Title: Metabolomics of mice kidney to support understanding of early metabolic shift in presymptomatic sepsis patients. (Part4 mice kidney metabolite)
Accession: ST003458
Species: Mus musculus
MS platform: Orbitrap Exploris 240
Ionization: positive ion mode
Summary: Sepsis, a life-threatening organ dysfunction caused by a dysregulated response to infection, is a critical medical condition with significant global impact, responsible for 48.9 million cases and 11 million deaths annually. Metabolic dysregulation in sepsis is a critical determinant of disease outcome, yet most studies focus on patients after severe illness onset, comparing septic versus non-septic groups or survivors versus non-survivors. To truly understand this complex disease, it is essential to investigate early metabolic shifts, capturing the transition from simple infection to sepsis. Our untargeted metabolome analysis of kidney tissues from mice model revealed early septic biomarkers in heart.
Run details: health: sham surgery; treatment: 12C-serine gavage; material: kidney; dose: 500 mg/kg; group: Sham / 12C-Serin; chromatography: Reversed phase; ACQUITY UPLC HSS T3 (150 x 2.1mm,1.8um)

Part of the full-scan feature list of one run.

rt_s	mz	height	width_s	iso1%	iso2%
555	792.142	4.6e5	6	-	-
555	95.085	4.3e5	5	-	-
555	710.584	4.3e5	10	-	-
555	109.101	4.1e5	6	-	-
555	415.210	3.4e5	5	-	-
555	889.788	2.8e5	7	-	-
555	888.784	2.7e5	5	-	-
556	675.654	1.6e6	3	-	-
556	945.309	1.2e6	9	-	-
556	747.930	9.2e5	4	-	-
556	749.401	8.4e5	10	-	-
556	833.981	7.8e5	6	-	-
556	835.686	7.6e5	5	-	-
556	789.536	6.5e5	6	-	-
556	750.876	6.3e5	5	-	-
556	747.984	5.3e5	14	72	-
556	791.199	5.2e5	12	-	-
556	318.244	4.8e5	3	-	-
556	676.555	3.5e5	14	-	-
556	323.200	3.2e5	3	-	-
556	837.683	2.8e5	7	-	-
557	747.667	1.1e6	6	-	-
557	747.826	9.4e5	11	-	-
557	745.826	6.1e5	9	-	-
557	788.981	5.7e5	6	-	-
557	711.831	5.6e5	10	-	-
557	203.086	5.3e5	12	-	-
557	750.505	4.9e5	14	-	-
557	748.877	3.5e5	8	-	-
557	834.803	3.5e5	7	-	-
557	268.227	9.5e5	3	-	-
557	191.179	8.0e5	4	-	-
557	746.300	6.5e5	7	-	-
557	712.182	4.5e5	11	-	-
557	788.871	4.0e5	5	-	-
557	791.645	3.0e5	6	-	-
558	785.647	2.4e5	7	-	-
559	373.306	7.4e5	3	-	-
559	712.032	5.1e5	7	-	-
559	749.031	3.1e5	5	-	-
559	748.034	2.2e5	5	-	-
559	710.283	7.8e5	5	-	-
559	789.426	4.2e5	4	-	-
560	429.319	6.3e5	3	-	-
560	531.258	5.8e5	3	-	-
560	790.256	4.7e5	9	-	-
560	836.684	3.0e5	5	-	-
561	387.274	4.9e5	9	-	-
562	542.324	3.1e5	4	-	-
562	837.447	2.6e5	9	-	-
564	546.283	3.6e5	3	-	-
564	473.345	2.8e5	3	-	-
564	390.358	2.2e5	9	-	-
565	422.311	1.8e6	5	24	-
565	548.347	1.5e6	4	30	-
565	405.285	6.6e5	5	26	-
565	397.272	6.4e5	11	-	-
565	741.460	1.9e5	3	-	-
565	271.190	4.1e5	3	-	-
565	344.227	3.2e5	9	-	-
565	293.173	2.2e5	4	-	-
565	288.217	2.2e5	3	-	-
566	719.445	2.7e5	4	93	-
567	376.342	1.0e6	11	23	-
567	697.433	5.2e5	5	53	-
567	518.324	2.4e5	3	-	-
567	364.227	2.1e5	3	-	-
567	371.327	1.3e6	4	23	-
567	341.305	1.0e6	11	24	-
567	675.921	4.2e5	5	-	-
567	393.309	2.6e5	3	-	-
568	383.304	2.1e5	9	-	-
569	592.373	1.4e6	4	28	-
569	653.406	7.6e5	6	92	-
569	631.393	1.2e6	5	69	-
570	609.380	1.4e6	5	66	-
570	615.456	2.7e5	19	73	-
570	788.202	2.0e5	7	-	-
571	587.367	1.6e6	7	73	-
572	565.354	2.0e6	7	58	-
572	556.442	1.4e6	5	32	-
572	636.399	1.1e6	4	37	-
572	258.243	9.2e5	6	-	-
572	616.463	3.1e5	4	-	-
573	425.215	1.1e6	3	20	-
573	107.070	1.0e6	5	-	-
573	329.160	7.3e5	3	-	-
573	572.437	2.9e5	4	-	-
573	269.209	2.7e5	5	-	-
573	280.225	2.3e5	6	-	-
573	264.253	2.3e5	3	-	-
573	543.340	2.0e6	8	64	-
573	528.411	2.9e5	4	-	-
574	521.327	2.0e6	9	69	-
574	680.426	8.4e5	5	46	-
574	600.468	6.5e5	4	35	-
574	484.385	4.3e5	4	-	-
574	499.314	1.8e6	9	62	-
574	291.253	1.3e6	4	17	-
574	396.332	5.9e5	3	-	-
